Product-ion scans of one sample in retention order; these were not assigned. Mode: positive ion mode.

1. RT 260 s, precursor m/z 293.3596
strong (>30%): 142.124 151.111 160.131 273.219 275.205 291.193
medium (5-30%): 119.053 121.065 135.116 142.074 147.088 149.132 201.120 223.137 237.167 273.187 274.124 291.026

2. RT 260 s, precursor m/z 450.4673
strong (>30%): 336.171 338.171 364.163
medium (5-30%): 145.090 168.102 192.071 192.894 212.058 222.985 244.099 278.209 337.172 365.163 366.159 377.831 379.147 393.877 403.259

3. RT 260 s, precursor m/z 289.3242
strong (>30%): 105.068 119.081 136.082 138.038 145.119 154.976 159.105 168.996 201.140 203.114 223.124 231.136 255.173 259.097 273.188 273.219 280.139 287.068

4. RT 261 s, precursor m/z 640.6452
strong (>30%): 331.186 333.199
medium (5-30%): 123.048 144.078 180.061 182.053 184.031 229.066 300.166 332.191 357.199 364.220 390.191 436.224 469.194 508.169 568.267 619.302

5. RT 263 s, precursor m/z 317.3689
strong (>30%): 315.227
medium (5-30%): 147.119 149.092 159.080 166.158 172.034 173.095 177.083 181.029 185.129 195.114 199.165 228.149 253.191 269.148 277.212 299.197 315.191

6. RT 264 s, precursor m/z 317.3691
strong (>30%): 125.056 136.110 166.051 188.149 197.143 215.144 232.882 235.093 247.137 251.113 255.126 265.109 274.135 285.282 299.196 301.216 315.107 315.221

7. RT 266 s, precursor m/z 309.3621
strong (>30%): 151.111 273.185 291.195 293.211
medium (5-30%): 107.083 109.098 121.104 133.100 157.104 169.123 171.101 179.108 197.116 245.186 263.196 275.199 292.197 294.216

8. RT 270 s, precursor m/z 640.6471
strong (>30%): 568.263
medium (5-30%): 236.089 254.118 308.147 309.148 328.116 331.130 351.138 385.194 397.174 398.178 435.204 469.194 470.200 470.235 542.255 569.265 639.139

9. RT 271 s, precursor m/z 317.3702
strong (>30%): 299.197
medium (5-30%): 300.201 315.224
weak (<5%): 301.207

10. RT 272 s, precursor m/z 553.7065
strong (>30%): 95.085 129.070 133.098 157.100 171.112 183.115 185.136 187.151 241.200 277.215 315.240 328.237 357.280 369.276 517.405 535.414 536.415
medium (5-30%): 145.102

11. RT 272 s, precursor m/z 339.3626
strong (>30%): 130.087 135.114 152.074 173.024 201.177 211.149 213.157 217.050 223.130 233.265 263.116 301.211 306.688 312.166 313.168 319.215 321.176 337.155

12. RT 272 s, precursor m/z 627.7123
strong (>30%): 315.161 333.174 351.188
medium (5-30%): 167.049 309.118 316.164 317.205 331.182 334.178 335.215 336.215 339.192 353.201 578.265 591.365 592.380 609.385 610.381

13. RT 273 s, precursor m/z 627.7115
strong (>30%): 315.233 333.246 334.248 351.259 609.511
medium (5-30%): 316.231 317.274 335.248 335.289 339.259 352.258 398.335 578.372 591.494 591.596 592.498 610.521 612.542

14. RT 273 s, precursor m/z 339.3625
strong (>30%): 106.095 133.131 149.165 159.149 175.188 190.206 235.139 239.135 273.256 277.273 285.296 303.299 317.221 321.247 322.252 323.314 327.014 337.300

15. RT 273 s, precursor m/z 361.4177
strong (>30%): 105.103 155.118 182.071 191.118 196.110 212.121 213.090 217.080 217.129 261.205 262.206 267.149 301.247 305.147 319.259 342.180 359.238 359.293

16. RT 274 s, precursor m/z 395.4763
strong (>30%): 317.276
medium (5-30%): 299.263 318.281 334.247 393.343
weak (<5%): 121.091 121.129 155.141 159.066 201.144 203.184 232.802 285.151 315.220 332.720 333.254 359.325 393.299

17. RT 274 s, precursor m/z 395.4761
strong (>30%): 317.345
medium (5-30%): 247.209 318.348
weak (<5%): 146.104 184.143 202.188 203.231 223.233 276.277 277.201 279.259 284.300 317.226 319.358 335.327 355.336 393.376 393.428

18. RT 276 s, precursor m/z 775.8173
strong (>30%): 648.607 649.611
medium (5-30%): 109.118 149.197 282.277 290.264 302.334 327.308 392.344 395.381 395.445 403.406 478.400 632.602 633.596 663.640 730.480 773.832

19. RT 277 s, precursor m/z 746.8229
strong (>30%): 450.431 451.435 520.500 521.505
medium (5-30%): 282.273 328.324 339.336 395.444 414.445 415.443 449.312 450.322 452.431 474.479 525.493 615.622 616.619 634.632

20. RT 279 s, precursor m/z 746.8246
strong (>30%): 414.351 450.333 451.336 452.331 520.391
medium (5-30%): 300.256 328.260 329.263 336.243 389.258 395.371 406.297 415.353 450.401 453.332 454.333 521.394 633.497

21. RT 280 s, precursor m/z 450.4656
strong (>30%): 414.264
medium (5-30%): 210.075 229.158 233.199 267.122 300.194 315.163 328.187 329.188 336.169 338.169 383.224 408.898 415.267 416.238 417.239 422.234 448.297

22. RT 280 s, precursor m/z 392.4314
strong (>30%): 317.208
medium (5-30%): 110.978 141.076 181.102 193.049 237.076 255.196 315.161 315.212 316.194 318.212 331.135 332.146 333.201 349.146 351.184 359.243 390.255

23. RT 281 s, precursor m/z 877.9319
strong (>30%): 450.237 451.239 452.235
medium (5-30%): 300.193 328.187 329.191 336.169 414.259 415.263 453.236
weak (<5%): 396.276 416.276 452.352 454.239 524.163 558.117 580.226 607.347

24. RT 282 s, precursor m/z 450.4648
strong (>30%): 328.186 329.186 414.259
medium (5-30%): 135.082 136.078 137.094 150.088 205.120 210.073 300.195 337.172 338.174 367.662 402.224 415.265 416.239 419.985 420.231

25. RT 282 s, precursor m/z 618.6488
strong (>30%): 206.115 216.105 234.112 293.211 306.132 406.185 505.252 558.305 590.357
medium (5-30%): 134.100 326.128 335.183 385.241 407.189 444.705 503.339 559.304 576.318

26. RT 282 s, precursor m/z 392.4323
strong (>30%): 135.119 149.018 149.058 159.114 160.076 179.139 180.099 255.192 277.218 281.141 317.209 322.174 331.139 333.201 349.175 358.237 359.377 390.255

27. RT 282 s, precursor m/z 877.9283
strong (>30%): 414.262 450.237 452.235
medium (5-30%): 328.188 329.192 336.168 415.265 416.264 450.341 451.240
weak (<5%): 292.901 300.192 327.175 368.166 421.242 600.306 875.403 875.470

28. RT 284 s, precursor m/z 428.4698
strong (>30%): 314.189 392.237
medium (5-30%): 137.096 146.037 173.072 190.099 215.142 251.120 278.213 315.192 316.185 354.218 356.261 393.239 394.234 410.246 411.251
weak (<5%): 338.250

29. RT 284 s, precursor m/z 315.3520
strong (>30%): 147.080 187.111 213.127 295.214 313.169
medium (5-30%): 117.068 129.069 134.960 145.066 157.105 159.081 167.105 177.026 188.112 199.110 256.911 257.150 269.202

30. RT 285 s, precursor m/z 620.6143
strong (>30%): 558.304
medium (5-30%): 162.064 210.115 293.215 294.213 306.130 324.200 373.781 406.188 417.162 461.232 478.241 497.277 505.254 557.514 559.309 560.303 618.341

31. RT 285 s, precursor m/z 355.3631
strong (>30%): 130.075 145.094 177.983 191.062 211.140 223.167 269.120 291.197 297.193 309.200 325.089 326.194 327.169 329.202 338.113 342.079 353.265 353.352

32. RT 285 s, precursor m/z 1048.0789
strong (>30%): 450.239 451.238 452.239 620.308
medium (5-30%): 328.185 355.182 373.974 414.260 415.266 450.360 452.330 453.239 558.304 559.306 576.317 618.333 619.339 621.298

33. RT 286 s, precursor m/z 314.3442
strong (>30%): 294.214 295.216
medium (5-30%): 95.048 97.121 99.086 137.095 182.127 187.110 193.122 212.132 264.949 276.201 286.101 293.214 293.993 296.228 297.222 299.198

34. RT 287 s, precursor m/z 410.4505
strong (>30%): 333.204 334.208
medium (5-30%): 139.014 167.010 175.049 207.977 232.177 266.061 277.869 287.125 311.083 327.219 329.148 334.242 344.095 359.250 375.148 377.124

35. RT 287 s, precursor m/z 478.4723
strong (>30%): 168.068 177.079 180.065 194.085 195.098 222.110 256.111 289.033 333.199 341.209 349.173 351.120 397.074 400.690 409.057 441.306 462.276 476.814

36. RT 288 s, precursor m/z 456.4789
strong (>30%): 424.226 425.230 426.220
medium (5-30%): 119.086 123.117 155.024 159.000 164.065 182.037 183.020 218.060 296.104 351.199 370.239 371.204 407.710 427.229 454.235

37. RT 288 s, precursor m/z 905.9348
strong (>30%): 478.230 480.229
medium (5-30%): 414.260 450.239 452.237 479.236 481.226
weak (<5%): 255.058 263.154 303.178 328.188 329.194 402.169 451.245 481.757 484.683 623.448 880.571

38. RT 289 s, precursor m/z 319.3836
strong (>30%): 146.102 163.144 165.097 165.166 185.135 191.076 196.117 207.128 223.079 231.190 239.162 255.093 261.134 261.179 278.074 299.194 309.100 317.213

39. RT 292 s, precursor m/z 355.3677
strong (>30%): 325.180
medium (5-30%): 132.024 149.053 152.806 155.107 160.999 167.064 201.150 218.915 224.127 261.179 261.218 273.190 280.236 326.181 327.182 338.318 353.299

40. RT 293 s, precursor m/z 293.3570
strong (>30%): 273.215 291.191
medium (5-30%): 94.073 95.052 109.100 134.111 137.134 140.100 142.126 149.029 159.122 160.132 161.060 161.132 219.174 249.098 275.203 277.223

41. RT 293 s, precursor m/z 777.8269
strong (>30%): 355.188 648.327 649.327 650.342 775.422
medium (5-30%): 141.098 158.064 229.108 268.094 304.237 351.144 377.217 432.210 532.329 552.055 608.228 651.353 652.355

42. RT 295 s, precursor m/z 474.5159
strong (>30%): 122.093 136.111 141.039 158.961 164.071 177.130 194.083 195.108 213.079 222.118 223.133 224.130 261.206 318.174 382.250 424.231 472.296 472.762

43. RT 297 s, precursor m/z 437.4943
strong (>30%): 224.204 243.940 287.888 321.890 335.205 342.312 344.657 355.208 357.208 371.162 375.268 385.212 385.837 423.329 426.668 431.188 434.291 435.283

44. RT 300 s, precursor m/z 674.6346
strong (>30%): 105.068 109.061 143.066 217.106 231.018 276.203 294.939 304.195 305.247 366.204 418.195 453.151 514.684 520.170 551.826 564.782 601.309 626.279

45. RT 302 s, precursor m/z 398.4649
strong (>30%): 107.081 128.015 146.097 159.097 171.058 215.101 303.116 315.193 319.218 343.217 348.210 361.231 364.192 369.152 382.161 396.151 396.191 396.284

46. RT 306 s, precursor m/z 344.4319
strong (>30%): 121.064 138.090 227.180
medium (5-30%): 103.051 115.035 122.069 134.089 136.073 139.095 149.140 161.130 163.149 185.132 207.174 232.128 251.050 324.216 327.076

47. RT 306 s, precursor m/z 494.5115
strong (>30%): 120.056 122.071 136.085 147.046 162.065 178.985 195.081 220.099 220.938 231.219 290.919 300.223 334.201 337.091 370.655 384.244 444.269 459.298

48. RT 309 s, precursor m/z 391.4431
strong (>30%): 128.069 250.143 315.192 349.059
medium (5-30%): 111.046 149.022 156.029 197.120 201.109 251.267 254.175 279.155 280.256 293.179 316.192 350.061 362.282 376.252

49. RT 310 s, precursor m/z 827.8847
strong (>30%): 398.266 452.189
medium (5-30%): 176.118 223.033 328.219 372.137 399.269 400.273 407.105 420.174 421.164 422.149 450.173 451.253 451.288 453.191 454.192 534.304

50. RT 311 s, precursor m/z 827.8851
strong (>30%): 398.266 399.269 452.190
medium (5-30%): 179.034 312.876 344.262 376.289 399.227 400.263 415.259 420.162 451.949 453.194 454.186 455.191 456.272 693.308 825.369

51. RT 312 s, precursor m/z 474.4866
strong (>30%): 155.105 194.081 219.066 220.100 239.099 239.133 245.114 309.091 397.170 415.259 419.140 429.212 430.200 445.721 457.320 460.380 472.267 472.764

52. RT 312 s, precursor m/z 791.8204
strong (>30%): 398.266
medium (5-30%): 399.268 415.254 416.259
weak (<5%): 125.062 163.085 164.046 208.136 218.139 291.186 391.242 397.258 414.239 417.178 418.188 418.252 420.265 583.128

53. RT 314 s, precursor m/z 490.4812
strong (>30%): 150.106 151.107 187.091 214.082 220.096 232.106 315.204 335.208 371.167 382.825 402.194 419.134 436.264 443.135 446.173 449.702 471.404 472.311

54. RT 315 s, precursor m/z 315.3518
strong (>30%): 100.963 211.992 222.044 227.053 261.136 266.149 274.115 279.226 293.138 295.277 299.201 313.267
medium (5-30%): 313.226

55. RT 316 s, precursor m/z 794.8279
strong (>30%): 398.265
medium (5-30%): 399.270 400.273 492.248 506.256 791.424 792.419
weak (<5%): 187.113 189.100 216.787 300.197 396.247 398.814 399.199 401.227 569.320 733.857 741.422

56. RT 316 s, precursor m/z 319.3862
strong (>30%): 301.213
medium (5-30%): 121.078 138.994 165.126 177.128 179.069 189.165 227.110 242.278 243.283 249.111 295.182 301.733 302.222 303.237 305.151 307.173 313.165

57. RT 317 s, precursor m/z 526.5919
strong (>30%): 133.059 153.094 158.073 168.098 173.094 180.064 189.130 193.049 212.110 247.077 407.302 409.239 410.236 447.170 451.288 454.221 511.281 524.250

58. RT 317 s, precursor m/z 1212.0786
strong (>30%): 419.146 420.148 815.304
medium (5-30%): 421.155 816.306 817.309
weak (<5%): 437.150 438.158

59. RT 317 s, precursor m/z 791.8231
strong (>30%): 398.266 399.271
medium (5-30%): 192.146 218.141 219.148 224.110 295.151 355.130 391.253 393.208 393.260 394.205 399.084 400.132 400.275 527.344 619.352 773.417

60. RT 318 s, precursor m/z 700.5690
strong (>30%): 301.173 636.213 637.220 638.210 698.211
medium (5-30%): 163.067 165.124 185.002 197.077 251.134 301.246 302.176 329.134 345.215 485.048 639.217 640.218 656.220

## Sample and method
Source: Cyanobacteria
Acquired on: maXis
Preparation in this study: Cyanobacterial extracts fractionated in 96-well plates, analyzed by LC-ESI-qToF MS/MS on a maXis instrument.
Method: LC-ESI-qToF MS/MS, maXis
Project: Cyanobacteria
